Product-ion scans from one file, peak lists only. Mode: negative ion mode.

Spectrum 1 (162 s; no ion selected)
(511.5000, 26) (757.5000, 36)
(816.0928, 100) (860.3334, 25)

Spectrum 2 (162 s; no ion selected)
(537.5992, 100) (575.4167, 32)
(578.6667, 90) (833.9205, 61)

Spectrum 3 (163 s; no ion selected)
(863.9186, 100)

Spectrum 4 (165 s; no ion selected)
(745.1667, 41) (760.8333, 100)

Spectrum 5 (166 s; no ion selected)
(829.1683, 100)

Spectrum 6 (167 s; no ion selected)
(874.4167, 100)

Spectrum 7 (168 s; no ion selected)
(564.5934, 100)

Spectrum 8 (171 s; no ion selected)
(674.7521, 37) (807.0833, 100)

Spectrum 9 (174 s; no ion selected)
(508.9167, 100)

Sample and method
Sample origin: Mus musculus
Mass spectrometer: TSQ Altis
Treatment: control diet (OpenStandard Diet)
Material: cerebrum (brain)
Sample: sample source: Cerebrum
Study: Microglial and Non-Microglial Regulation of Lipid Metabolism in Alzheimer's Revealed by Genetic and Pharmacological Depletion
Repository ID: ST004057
